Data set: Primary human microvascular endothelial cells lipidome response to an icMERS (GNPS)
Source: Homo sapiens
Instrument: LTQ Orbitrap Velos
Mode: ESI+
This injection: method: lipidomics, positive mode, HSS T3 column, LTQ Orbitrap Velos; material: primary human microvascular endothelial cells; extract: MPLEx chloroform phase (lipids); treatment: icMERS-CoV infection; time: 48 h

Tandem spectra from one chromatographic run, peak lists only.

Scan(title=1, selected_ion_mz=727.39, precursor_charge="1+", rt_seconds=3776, peaks=[(235.2224,7),(335.3949,12),(340.0664,24),(340.9785,14),(341.9876,34),(353.3843,87),(454.3903,4),(708.8385,12),(709.8412,32),(710.4722,100)])

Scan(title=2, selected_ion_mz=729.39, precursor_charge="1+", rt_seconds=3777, peaks=[(333.3932,12),(335.3797,26),(340.9733,14),(342.0569,19),(344.1282,13),(351.3701,35),(354.4270,16),(710.6285,21),(711.8444,100),(712.4858,84)])

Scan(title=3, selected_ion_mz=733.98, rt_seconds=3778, peaks=[(91.9170,4),(100.0084,3),(184.0724,100),(185.0766,11),(208.1956,3),(253.8758,3),(475.4850,3),(515.3574,3),(559.9788,3),(645.6177,4)])

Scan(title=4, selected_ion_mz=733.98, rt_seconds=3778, peaks=[(184.0180,67),(592.6530,13),(645.6802,11),(659.7814,13),(673.7451,18),(675.7765,22),(677.5900,13),(687.7911,15),(715.7509,100),(716.7567,26)])

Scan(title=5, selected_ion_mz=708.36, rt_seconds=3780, peaks=[(339.8717,7),(351.4040,17),(651.6473,8),(652.6035,15),(663.4709,100),(673.8384,14),(676.6644,8),(689.6937,26),(690.7175,50),(691.7152,15)])

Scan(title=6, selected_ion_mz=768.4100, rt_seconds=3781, peaks=[(184.0734,30),(378.4320,8),(627.5876,71),(710.9234,8),(711.6044,25),(712.6996,45),(749.9797,27),(750.7442,100),(751.7236,20),(759.4999,9)])

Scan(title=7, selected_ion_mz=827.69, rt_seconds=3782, peaks=[(184.0549,100),(185.0313,3),(686.7098,15),(809.7912,25)])

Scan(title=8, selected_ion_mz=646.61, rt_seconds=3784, peaks=[(434.4453,5),(588.6375,2),(590.5917,2),(591.5209,2),(610.6861,4),(611.6403,3),(616.7660,2),(628.7156,100),(629.6596,18)])

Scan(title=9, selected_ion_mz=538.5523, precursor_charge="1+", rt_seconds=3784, peaks=[(123.1161,7),(239.2357,21),(267.2667,17),(282.2784,11),(298.3096,6),(310.3087,11),(310.3451,5),(366.4088,5),(464.5182,8),(520.5417,100)])

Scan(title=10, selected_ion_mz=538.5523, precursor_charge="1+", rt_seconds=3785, peaks=[(123.1326,5),(167.2082,5),(191.1597,2),(239.2399,4),(267.2512,4),(300.3520,2),(485.5575,10),(503.5294,100),(520.5975,70),(521.5515,49)])

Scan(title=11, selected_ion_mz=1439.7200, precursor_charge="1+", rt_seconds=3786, peaks=[(714.7408,40),(731.8131,44),(826.7700,81),(827.9827,79),(828.7021,67),(829.6995,72),(1241.0294,49),(1317.2085,42),(1421.2559,80),(1422.2823,100)])

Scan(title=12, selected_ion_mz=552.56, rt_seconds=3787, peaks=[(253.2032,4),(284.2726,14),(285.2813,21),(495.4591,4),(496.3011,32),(506.5620,10),(517.5643,19),(533.5953,5),(534.6422,82),(535.5333,100)])

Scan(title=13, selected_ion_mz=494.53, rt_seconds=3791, peaks=[(228.2310,47),(242.2468,46),(256.2625,53),(284.2935,59),(340.3551,18),(383.1395,24),(396.4176,29),(439.2010,100),(476.4747,18)])

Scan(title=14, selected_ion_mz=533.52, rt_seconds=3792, peaks=[(267.2692,11),(281.2623,11),(295.2543,9),(309.3006,12),(323.2877,11),(351.3677,11),(365.3576,11),(407.4315,10),(497.5346,11),(515.5729,100)])

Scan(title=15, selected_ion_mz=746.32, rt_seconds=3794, peaks=[(184.0517,81),(605.6536,100),(685.7820,19),(686.8107,8),(687.7802,6),(690.7369,6),(710.8439,7),(727.8179,55),(728.8516,62),(729.8370,6)])

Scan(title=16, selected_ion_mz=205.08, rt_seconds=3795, peaks=[(107.0963,97),(149.1313,100),(201.0434,79)])

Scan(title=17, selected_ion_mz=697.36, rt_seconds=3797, peaks=[(95.0848,4),(97.1006,3),(109.1005,4),(111.1162,2),(123.1163,4),(311.2929,100),(312.2963,22),(340.0034,8),(585.4037,2),(641.5066,15)])

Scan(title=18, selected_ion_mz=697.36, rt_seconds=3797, peaks=[(305.3061,8),(311.3044,100),(312.3069,21),(323.2828,46),(339.9759,14),(640.6592,5),(641.5312,49),(678.6724,17),(679.7303,46),(680.4050,31)])

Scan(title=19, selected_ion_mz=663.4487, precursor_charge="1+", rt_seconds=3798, peaks=[(324.3609,2),(439.2011,9),(440.2046,14),(495.2638,40),(496.2669,100),(551.3263,17),(552.3298,75),(607.3892,3),(608.3924,27)])

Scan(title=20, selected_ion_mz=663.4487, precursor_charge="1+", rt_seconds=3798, peaks=[(551.3287,4),(552.3516,14),(607.6141,19),(608.4362,100),(629.5881,4),(646.6690,4),(647.5802,5)])

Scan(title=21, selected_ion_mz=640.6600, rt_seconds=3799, peaks=[(296.3649,27),(299.3523,6),(468.5379,15),(482.5627,21),(496.5797,20),(510.6158,18),(524.6039,17),(538.6390,16),(552.6336,9),(622.7337,100)])

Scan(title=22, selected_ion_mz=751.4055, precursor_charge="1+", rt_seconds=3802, peaks=[(339.9477,14),(371.0290,23),(372.0352,12),(373.0853,12),(377.3570,9),(580.1649,5),(594.1916,5),(608.3454,5),(695.6055,7),(734.3281,100)])

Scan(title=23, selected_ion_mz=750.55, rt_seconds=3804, peaks=[(95.0849,2),(109.1008,2),(184.0726,21),(185.0759,5),(371.0453,100),(372.0482,34)])

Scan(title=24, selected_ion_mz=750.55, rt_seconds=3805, peaks=[(184.1026,8),(364.2477,4),(371.0030,100),(371.9991,40),(390.2477,4),(694.5999,4),(715.6575,3),(731.7696,4),(732.6899,15),(733.5947,6)])

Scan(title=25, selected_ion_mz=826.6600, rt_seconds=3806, peaks=[(184.0185,100),(641.6230,7),(685.6229,98),(714.6570,4),(767.6515,7),(768.7407,3),(794.8004,3),(808.1349,3),(808.7390,16),(809.4545,9)])

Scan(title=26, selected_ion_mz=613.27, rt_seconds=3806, peaks=[(338.3765,21),(356.3512,35),(366.4079,26),(384.3825,58),(394.4387,35),(412.4135,81),(440.4442,100),(441.4472,19),(454.4597,19),(594.6167,31)])

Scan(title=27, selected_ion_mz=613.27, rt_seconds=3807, peaks=[(356.3420,23),(366.4476,13),(384.4374,24),(412.4687,39),(440.5119,48),(441.5086,15),(556.4854,23),(594.7325,96),(595.6605,100),(596.3136,35)])

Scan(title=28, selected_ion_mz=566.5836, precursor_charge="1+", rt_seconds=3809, peaks=[(267.2670,100),(280.2985,3),(294.3142,2),(295.2988,3),(300.3249,4),(312.3247,10),(548.5740,17),(566.5842,36)])

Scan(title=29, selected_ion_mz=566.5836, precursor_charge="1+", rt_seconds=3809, peaks=[(267.2857,100),(267.9284,2),(282.3082,3),(294.3518,2),(295.3116,4),(300.3338,17),(312.3219,12),(548.6049,36),(549.5749,6)])

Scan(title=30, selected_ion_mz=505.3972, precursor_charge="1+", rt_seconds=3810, peaks=[(109.0919,9),(123.0514,8),(137.1242,10),(151.1792,13),(193.2065,9),(283.3229,8),(393.3981,7),(486.9079,16),(487.5854,100),(488.4844,52)])

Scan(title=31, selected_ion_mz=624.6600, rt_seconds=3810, peaks=[(221.1704,8),(295.2363,9),(369.2611,9),(566.6935,6),(568.3809,5),(588.8233,7),(605.6841,8),(606.7963,100),(607.7084,48)])

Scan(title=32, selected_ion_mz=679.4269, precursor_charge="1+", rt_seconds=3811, peaks=[(511.2957,2),(567.3530,26),(623.3864,100),(660.7490,4),(661.7631,14),(662.7705,3)])

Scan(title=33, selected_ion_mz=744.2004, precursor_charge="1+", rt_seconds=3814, peaks=[(147.0651,20),(149.0443,50),(221.0836,42),(225.0422,24),(281.0501,100),(299.0607,63),(341.0165,75),(355.0686,44),(359.0272,48),(415.0352,55)])

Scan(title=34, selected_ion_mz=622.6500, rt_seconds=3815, peaks=[(256.2617,1),(284.2931,1),(296.3294,1),(354.3709,1),(366.3700,1),(410.4327,1),(604.5815,4),(604.6514,5),(622.6466,100)])

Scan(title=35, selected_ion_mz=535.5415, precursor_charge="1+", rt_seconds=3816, peaks=[(269.2452,4),(353.3114,4),(367.4434,4),(451.5024,4),(475.5141,7),(477.5502,9),(493.5464,5),(499.5586,13),(517.4986,100),(518.5328,6)])

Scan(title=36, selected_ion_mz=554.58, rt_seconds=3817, peaks=[(173.1079,21),(201.1489,65),(255.2737,13),(479.5455,12),(499.4015,12),(501.6625,9),(519.6506,31),(535.8067,6),(536.6588,28),(537.6057,100)])

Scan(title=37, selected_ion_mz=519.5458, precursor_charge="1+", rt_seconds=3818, peaks=[(123.1137,10),(165.1794,7),(351.4106,8),(393.4141,9),(435.4561,16),(461.5480,16),(477.5197,8),(483.5543,8),(501.5723,100),(502.5754,8)])

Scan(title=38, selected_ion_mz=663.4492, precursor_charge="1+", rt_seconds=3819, peaks=[(439.2012,14),(495.2634,100),(551.3263,77),(607.3886,26),(663.4523,4)])

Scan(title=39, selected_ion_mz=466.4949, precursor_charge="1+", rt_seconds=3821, peaks=[(155.1960,9),(169.2020,5),(197.2546,4),(225.2806,4),(298.3528,100),(299.3026,5),(421.6711,4),(430.5267,10),(448.4814,52),(449.4833,6)])

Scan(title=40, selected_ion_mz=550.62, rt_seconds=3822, peaks=[(532.5956,100)])

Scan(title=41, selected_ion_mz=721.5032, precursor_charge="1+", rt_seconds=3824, peaks=[(184.0174,40),(660.6735,28),(661.7068,25),(663.7198,11),(665.6337,17),(685.6929,11),(686.7041,42),(702.6783,39),(703.6626,100),(704.6713,44)])

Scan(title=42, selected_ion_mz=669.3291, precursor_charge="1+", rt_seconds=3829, peaks=[(295.2651,46),(311.3426,14),(312.3632,15),(339.9893,16),(611.6354,15),(612.5616,100),(613.5648,89),(650.7878,43),(651.8196,68),(652.4617,34)])

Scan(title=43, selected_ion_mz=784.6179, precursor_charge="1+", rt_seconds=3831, peaks=[(364.3177,15),(390.3271,100),(392.3006,28),(395.4207,28),(418.3398,13),(446.3763,60),(472.4068,18),(474.4318,19),(643.6985,20),(766.7603,35)])

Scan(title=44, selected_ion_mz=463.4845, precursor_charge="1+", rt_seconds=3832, peaks=[(109.1046,19),(111.1072,10),(123.1562,18),(151.1431,31),(179.1507,10),(193.2259,19),(309.3478,14),(337.3522,11),(351.4159,14),(445.4946,100)])

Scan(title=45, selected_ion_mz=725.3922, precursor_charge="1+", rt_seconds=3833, peaks=[(333.3828,27),(340.1226,23),(351.3687,100),(669.5925,7),(706.0455,2),(707.0003,13),(708.2626,65),(708.8874,3)])

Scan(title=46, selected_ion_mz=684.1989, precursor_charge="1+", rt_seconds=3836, peaks=[(149.0442,29),(221.0833,43),(225.0420,27),(281.0498,18),(285.0084,17),(341.0161,100),(355.0684,56),(359.0269,63),(400.9830,15),(429.0864,27)])

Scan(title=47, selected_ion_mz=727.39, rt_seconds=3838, peaks=[(333.4067,18),(335.1097,14),(340.0597,16),(351.3174,94),(352.3771,38),(669.7453,21),(671.6485,21),(708.7294,20),(709.7912,100),(710.5503,84)])

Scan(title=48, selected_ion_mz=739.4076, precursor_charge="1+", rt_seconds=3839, peaks=[(337.2878,11),(339.9351,20),(347.3154,27),(365.3166,100),(370.3973,21),(606.6746,4),(683.5255,8),(720.8365,12),(721.7267,23),(722.3396,43)])

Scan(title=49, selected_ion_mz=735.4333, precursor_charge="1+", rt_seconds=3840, peaks=[(95.0850,4),(97.1005,3),(109.1004,2),(124.9994,6),(184.0726,100),(185.0764,11),(255.1192,8)])

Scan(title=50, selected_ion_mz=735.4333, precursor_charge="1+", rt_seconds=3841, peaks=[(184.0681,40),(255.0088,7),(322.0833,21),(379.3825,69),(593.7435,13),(594.6534,100),(677.8519,8),(716.7559,30),(717.8262,41),(718.5285,41)])

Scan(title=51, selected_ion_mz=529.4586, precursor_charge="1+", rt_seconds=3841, peaks=[(147.0435,22),(165.0539,100),(175.1111,10),(203.1060,23),(204.1375,16),(205.1411,4),(221.1165,77),(259.1682,48),(457.4217,3),(485.4527,7)])

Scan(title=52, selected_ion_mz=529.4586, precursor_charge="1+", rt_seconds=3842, peaks=[(165.0963,3),(175.1328,3),(203.1164,5),(221.1360,11),(259.1886,100),(259.8066,3),(277.1415,8),(473.4050,54),(484.5025,5),(485.5721,6)])

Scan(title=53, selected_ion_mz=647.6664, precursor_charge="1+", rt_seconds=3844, peaks=[(151.1341,14),(179.1360,9),(193.1829,21),(587.7200,7),(591.4337,28),(601.7734,7),(603.7614,5),(611.7072,23),(629.6903,100),(630.6509,9)])

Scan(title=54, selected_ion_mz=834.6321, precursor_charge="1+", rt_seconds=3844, peaks=[(91.0535,12),(95.0848,12),(119.0849,15),(129.0540,12),(133.1006,13),(184.0726,21),(203.1786,20),(361.2719,100),(376.3920,35),(474.3684,48)])

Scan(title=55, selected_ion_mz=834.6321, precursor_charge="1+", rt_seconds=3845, peaks=[(361.2343,13),(474.3541,100),(693.5941,4),(805.4210,3),(816.6502,15)])

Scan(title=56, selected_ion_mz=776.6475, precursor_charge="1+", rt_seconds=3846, peaks=[(184.0673,100),(591.5677,5),(635.7485,2),(757.8888,4),(758.8154,12),(759.8557,3)])

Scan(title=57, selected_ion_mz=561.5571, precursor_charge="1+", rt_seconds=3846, peaks=[(95.0848,66),(97.1005,49),(109.1006,100),(111.1162,50),(123.1163,97),(137.1319,95),(151.1475,45),(165.1630,36),(183.1373,39),(543.5478,35)])

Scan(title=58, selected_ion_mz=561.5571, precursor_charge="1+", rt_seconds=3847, peaks=[(365.3788,9),(379.3708,9),(393.3897,11),(407.4045,11),(421.4041,10),(435.4196,12),(463.4565,9),(477.5229,12),(525.5699,12),(543.6266,100)])

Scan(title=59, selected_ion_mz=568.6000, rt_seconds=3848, peaks=[(267.3278,83),(268.2763,100),(269.2780,12),(296.3611,28),(300.3478,17),(301.3489,15),(312.3544,7),(522.6046,10),(550.6468,24),(551.5886,6)])

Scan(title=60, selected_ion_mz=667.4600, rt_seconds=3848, peaks=[(254.0401,27),(311.2931,55),(312.2966,16),(555.3931,16),(611.4556,100)])

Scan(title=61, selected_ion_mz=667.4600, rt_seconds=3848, peaks=[(254.0445,34),(311.3387,23),(312.3209,7),(555.4697,2),(611.5440,100),(648.7328,2),(649.7217,6),(650.6855,2)])

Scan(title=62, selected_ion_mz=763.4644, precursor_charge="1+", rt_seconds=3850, peaks=[(184.1255,3),(322.0150,22),(389.4095,43),(407.4372,100),(744.8082,4),(745.8636,11),(746.5428,26)])

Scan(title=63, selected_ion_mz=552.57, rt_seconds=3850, peaks=[(496.4063,21),(534.5670,100),(535.5270,88)])

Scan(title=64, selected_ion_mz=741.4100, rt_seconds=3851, peaks=[(342.1413,20),(347.3897,34),(365.3869,100),(366.3998,36),(367.4163,64),(467.5259,20),(468.5475,47),(722.8029,31),(723.7938,99),(724.4881,86)])

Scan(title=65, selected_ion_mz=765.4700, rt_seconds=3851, peaks=[(322.0181,21),(324.0990,19),(390.4779,17),(391.4355,31),(407.4416,100),(408.4890,52),(409.4492,92),(746.8487,19),(747.9950,48),(748.6735,65)])

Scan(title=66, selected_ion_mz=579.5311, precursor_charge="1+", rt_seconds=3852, peaks=[(123.1244,17),(137.1492,20),(151.1731,12),(165.1716,11),(239.2234,100),(249.2530,18),(267.2968,78),(560.6804,30),(561.6407,60),(562.6278,25)])

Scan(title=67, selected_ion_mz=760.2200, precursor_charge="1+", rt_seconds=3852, peaks=[(149.0441,83),(184.0724,84),(221.0832,62),(281.0499,100),(283.0469,48),(299.0601,63),(341.0159,60),(343.0137,51),(359.0261,38),(417.0324,47)])

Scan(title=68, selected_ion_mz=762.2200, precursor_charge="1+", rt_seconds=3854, peaks=[(149.0443,89),(184.0727,100),(221.0834,53),(281.0500,72),(282.0505,48),(283.0473,86),(301.0579,53),(343.0139,72),(357.0663,46),(417.0332,53)])

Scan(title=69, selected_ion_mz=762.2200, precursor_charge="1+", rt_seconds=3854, peaks=[(281.0522,67),(282.0595,50),(283.0454,99),(431.1154,51),(432.1107,31),(433.0782,36),(504.1846,28),(505.1096,91),(506.0918,68),(507.0893,100)])

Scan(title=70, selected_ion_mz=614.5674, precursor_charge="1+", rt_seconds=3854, peaks=[(313.2534,26),(314.2831,30),(341.2980,29),(342.3905,33),(552.6458,33),(557.6557,19),(559.4923,17),(580.5643,100),(597.6323,89),(598.5375,40)])

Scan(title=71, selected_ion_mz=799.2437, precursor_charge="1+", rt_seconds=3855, peaks=[(124.9989,3),(146.9807,3),(184.0725,100),(185.0760,11),(264.2675,5),(265.2705,2),(516.3696,2),(640.6385,3),(707.5466,2),(739.5547,3)])

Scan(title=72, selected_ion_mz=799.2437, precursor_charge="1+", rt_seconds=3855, peaks=[(184.0304,41),(615.7101,10),(657.5740,24),(658.6392,43),(739.0050,13),(739.6501,100),(740.6254,37),(741.7343,14),(780.7449,39),(781.7150,78)])

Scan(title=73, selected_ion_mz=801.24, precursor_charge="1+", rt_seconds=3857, peaks=[(184.1254,100),(527.4602,10),(613.7286,10),(659.7777,27),(660.7272,25),(740.7358,15),(741.7820,34),(742.9819,15),(782.9349,62),(783.8514,83)])

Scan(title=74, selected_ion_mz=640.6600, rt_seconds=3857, peaks=[(296.3633,11),(412.4704,17),(426.4937,10),(482.5565,22),(496.5834,11),(510.5852,6),(566.6575,7),(580.6805,11),(594.6964,17),(622.7352,100)])

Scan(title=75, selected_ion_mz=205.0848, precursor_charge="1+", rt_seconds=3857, peaks=[(94.0862,56),(106.1055,51),(109.0996,66),(129.8608,49),(135.1165,68),(149.1312,83),(163.1092,54),(163.1487,61),(177.0926,59),(205.0843,100)])

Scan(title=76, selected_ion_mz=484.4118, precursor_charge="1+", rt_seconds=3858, peaks=[(232.1685,94),(353.3958,3),(465.5209,3),(484.4116,100)])

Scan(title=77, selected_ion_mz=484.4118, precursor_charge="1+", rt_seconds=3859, peaks=[(232.1711,100),(233.1951,17),(466.5479,19),(467.4896,20)])

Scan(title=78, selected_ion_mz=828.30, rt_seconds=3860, peaks=[(184.0410,100),(687.7476,25),(769.8099,2),(809.7870,6),(810.9009,9)])

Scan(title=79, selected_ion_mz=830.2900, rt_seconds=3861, peaks=[(184.0119,100),(185.0910,19),(645.6514,8),(689.7618,25),(769.9110,5),(770.8572,7),(771.7142,7),(787.6937,6),(811.9232,20),(812.7868,25)])

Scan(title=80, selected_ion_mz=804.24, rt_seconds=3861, peaks=[(184.0257,100),(185.0679,15),(619.7076,5),(662.6553,27),(663.6757,23),(680.6381,5),(744.7914,4),(785.7630,9),(786.7913,8),(787.7403,4)])

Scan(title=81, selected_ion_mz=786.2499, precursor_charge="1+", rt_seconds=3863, peaks=[(184.0152,22),(391.3080,9),(392.3042,33),(393.3301,40),(394.3335,14),(474.3956,9),(475.4883,13),(645.6901,100),(767.7778,40),(768.7592,22)])

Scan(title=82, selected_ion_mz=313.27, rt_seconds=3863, peaks=[(83.1064,23),(85.1067,12),(95.1071,35),(97.0982,17),(109.0955,27),(137.1105,15),(221.2055,10),(239.2506,82),(257.2506,100),(295.3335,9)])

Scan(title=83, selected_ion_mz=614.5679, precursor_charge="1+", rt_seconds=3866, peaks=[(220.1331,3),(264.2915,9),(313.3218,34),(341.3354,38),(551.7211,34),(558.4675,17),(579.5528,100),(594.9523,2),(596.5468,14),(597.5872,36)])

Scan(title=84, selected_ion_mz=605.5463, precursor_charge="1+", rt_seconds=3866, peaks=[(95.0849,39),(97.1005,22),(109.1007,31),(111.1163,12),(121.1006,13),(123.1164,18),(135.1164,14),(137.1320,9),(265.2516,16),(605.5504,100)])

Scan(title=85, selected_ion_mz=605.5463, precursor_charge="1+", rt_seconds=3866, peaks=[(151.1874,10),(247.2815,25),(265.2998,100),(267.2828,34),(293.2895,27),(321.3027,26),(341.3401,35),(531.5514,20),(586.6659,16),(587.6536,72)])

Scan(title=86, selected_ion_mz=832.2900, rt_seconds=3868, peaks=[(184.0549,21),(311.3635,100),(475.5366,44),(647.6155,16),(771.6349,25),(772.9405,30),(789.6353,51),(813.9102,29),(814.8148,63),(815.9220,19)])

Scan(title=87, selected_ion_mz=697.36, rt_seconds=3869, peaks=[(311.3154,34),(312.3510,11),(323.3277,100),(340.0283,31),(639.8698,10),(640.6550,11),(641.6251,23),(678.7037,41),(679.7167,92),(680.4341,79)])

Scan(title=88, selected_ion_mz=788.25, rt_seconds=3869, peaks=[(184.0145,100),(185.1202,5),(603.5396,51),(645.6841,9),(646.6533,97),(647.7302,29),(727.7012,8),(729.7213,5),(769.7640,47),(770.8369,38)])

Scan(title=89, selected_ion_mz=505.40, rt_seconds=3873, peaks=[(223.1409,16),(281.0506,65),(282.0408,34),(283.0538,83),(301.0556,18),(343.0894,20),(417.0436,56),(486.7346,15),(487.5168,100),(488.4970,16)])

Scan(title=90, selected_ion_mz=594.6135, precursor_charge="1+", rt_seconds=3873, peaks=[(95.0848,9),(239.2359,35),(267.2670,76),(295.2983,75),(296.3295,7),(310.3090,32),(323.3294,39),(324.3610,7),(576.6054,13),(594.6157,100)])

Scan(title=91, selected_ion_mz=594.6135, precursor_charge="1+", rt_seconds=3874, peaks=[(239.2492,29),(267.2932,79),(295.3563,89),(310.3670,100),(323.3755,54),(328.3408,46),(548.6785,4),(558.6482,3),(576.7086,51),(577.6303,9)])

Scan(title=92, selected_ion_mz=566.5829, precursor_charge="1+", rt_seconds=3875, peaks=[(239.2319,3),(267.2500,100),(282.2719,4),(295.2834,3),(300.2960,20),(547.8181,3),(548.6198,25),(549.5279,20)])

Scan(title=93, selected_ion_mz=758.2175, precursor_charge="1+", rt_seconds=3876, peaks=[(147.0650,20),(149.0442,55),(221.0833,43),(225.0420,24),(281.0499,100),(299.0605,63),(341.0162,70),(355.0685,45),(359.0269,49),(415.0350,55)])

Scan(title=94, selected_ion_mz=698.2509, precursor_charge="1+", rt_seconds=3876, peaks=[(149.0441,48),(207.0315,25),(221.0833,100),(222.0840,39),(225.0420,60),(226.0423,23),(239.0939,31),(281.0498,37),(295.1017,27),(299.0605,23)])

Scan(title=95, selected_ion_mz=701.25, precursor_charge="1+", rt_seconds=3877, peaks=[(149.0442,61),(207.0315,28),(221.0834,100),(222.0839,61),(223.0801,46),(225.0421,59),(226.0422,30),(227.0385,27),(239.0940,30),(281.0497,28)])

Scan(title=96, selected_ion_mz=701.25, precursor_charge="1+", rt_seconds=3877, peaks=[(221.0994,48),(222.0954,34),(295.1166,37),(296.1379,46),(297.1281,38),(370.1526,50),(371.1687,52),(372.1377,43),(683.6984,38),(684.3156,100)])

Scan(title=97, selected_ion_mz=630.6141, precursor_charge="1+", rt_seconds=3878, peaks=[(282.3492,6),(366.4356,3),(408.4596,2),(600.6827,16),(612.6589,100),(613.4113,3)])

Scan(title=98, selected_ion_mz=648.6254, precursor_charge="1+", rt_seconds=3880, peaks=[(339.3091,5),(367.2779,4),(557.5814,4),(575.6378,3),(613.6824,5),(631.6367,100),(632.6141,6)])

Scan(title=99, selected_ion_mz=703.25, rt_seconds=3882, peaks=[(149.0442,57),(184.0724,37),(221.0836,86),(222.0839,67),(223.0797,100),(224.0812,41),(225.0420,40),(227.0382,55),(283.0465,40),(297.1001,44)])

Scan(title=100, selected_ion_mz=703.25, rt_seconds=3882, peaks=[(221.0614,16),(222.0825,16),(223.0745,17),(297.0876,24),(298.0644,18),(370.1120,14),(371.1006,19),(372.1237,29),(684.8219,24),(686.0280,100)])

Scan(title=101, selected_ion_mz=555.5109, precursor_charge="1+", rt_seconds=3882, peaks=[(173.0953,26),(177.0902,3),(187.1111,3),(201.1265,100),(219.1371,7),(243.1735,4),(555.5106,92)])

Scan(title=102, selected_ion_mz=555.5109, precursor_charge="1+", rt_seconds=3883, peaks=[(145.1613,6),(173.1170,30),(201.1215,100),(202.0626,5),(219.1510,10),(243.1667,7),(261.1837,5),(536.7509,6),(537.5936,16),(538.6279,9)])

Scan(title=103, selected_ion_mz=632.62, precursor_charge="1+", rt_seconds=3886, peaks=[(264.2796,50),(265.2851,48),(266.2825,13),(282.3097,6),(283.3003,5),(367.3839,4),(601.6418,12),(602.6290,15),(613.6496,89),(614.6083,100)])

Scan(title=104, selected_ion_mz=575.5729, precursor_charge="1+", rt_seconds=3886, peaks=[(95.0848,40),(97.1005,26),(109.1006,58),(111.1163,22),(113.0591,54),(123.1163,62),(137.1319,46),(151.1475,39),(155.1061,23),(575.5782,100)])

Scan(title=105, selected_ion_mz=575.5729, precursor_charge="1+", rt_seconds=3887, peaks=[(267.2842,13),(295.2296,13),(323.3141,13),(337.3456,13),(351.3378,13),(365.3078,15),(393.3857,15),(407.3915,14),(435.3765,13),(557.6111,100)])

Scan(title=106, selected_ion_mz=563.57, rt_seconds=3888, peaks=[(123.1137,5),(149.1422,7),(191.1779,11),(307.3305,5),(487.5539,5),(505.5555,8),(527.5630,41),(544.6403,14),(545.5957,100),(546.5870,5)])

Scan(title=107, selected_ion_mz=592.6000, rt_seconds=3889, peaks=[(265.1830,7),(295.3023,8),(536.5701,10),(556.6068,7),(557.6944,14),(560.6342,9),(564.6461,40),(565.6838,10),(574.6423,76),(575.6312,100)])

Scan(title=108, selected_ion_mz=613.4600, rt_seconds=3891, peaks=[(264.2675,68),(265.2708,29),(389.2089,4),(445.2717,48),(496.5435,17),(500.3269,17),(501.3340,86),(539.3859,11),(557.3969,100),(613.4603,61)])

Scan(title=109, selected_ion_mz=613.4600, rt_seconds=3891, peaks=[(264.3159,33),(265.2637,8),(445.3495,3),(496.6671,7),(500.7069,3),(501.4154,25),(557.4501,100),(558.1389,3),(594.6960,4),(595.6870,4)])

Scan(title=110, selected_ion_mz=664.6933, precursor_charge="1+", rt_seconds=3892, peaks=[(551.3272,3),(552.3299,12),(606.8262,4),(607.5402,15),(608.4104,100),(609.5374,2),(629.5680,10),(646.6417,23),(647.6136,35)])

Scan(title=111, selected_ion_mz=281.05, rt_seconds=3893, peaks=[(149.0226,1),(150.0260,1),(151.0272,1),(265.0186,4),(266.0185,1),(281.0497,100)])

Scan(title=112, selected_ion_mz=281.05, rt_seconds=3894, peaks=[(148.9655,7),(150.0937,7),(151.0657,23),(205.0307,24),(206.1041,41),(207.1079,100),(217.1913,8),(223.2226,10),(235.2697,13),(263.2010,66)])

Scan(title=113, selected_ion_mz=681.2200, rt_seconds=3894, peaks=[(383.3871,8),(569.2812,9),(619.5981,7),(623.6572,10),(624.6891,12),(625.5257,100),(646.7719,8),(662.7331,72),(663.7040,97),(664.6763,19)])

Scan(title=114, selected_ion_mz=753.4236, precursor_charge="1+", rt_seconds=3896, peaks=[(339.9997,22),(361.3417,37),(379.3748,100),(697.5651,8),(735.6633,14),(736.4034,32)])

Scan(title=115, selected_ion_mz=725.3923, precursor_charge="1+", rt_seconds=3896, peaks=[(283.9381,2),(333.3249,11),(339.9620,11),(350.7119,4),(351.3237,43),(613.4059,10),(669.4947,100),(706.6995,5),(707.7607,23),(708.4935,28)])

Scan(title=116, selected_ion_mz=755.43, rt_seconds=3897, peaks=[(340.1356,17),(341.9992,21),(379.4146,100),(380.4454,61),(381.4344,90),(698.6570,17),(699.6672,14),(736.8165,23),(737.9054,55),(738.5796,75)])

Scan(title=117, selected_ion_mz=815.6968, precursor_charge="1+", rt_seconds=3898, peaks=[(184.0503,100),(630.5730,3),(755.7130,4),(797.7074,32)])

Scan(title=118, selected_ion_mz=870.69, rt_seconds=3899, peaks=[(184.0268,100),(685.6289,21),(807.6995,6),(810.8311,5),(811.8001,6),(812.8050,7),(819.6187,5),(851.9086,12),(852.8621,41),(853.8217,9)])
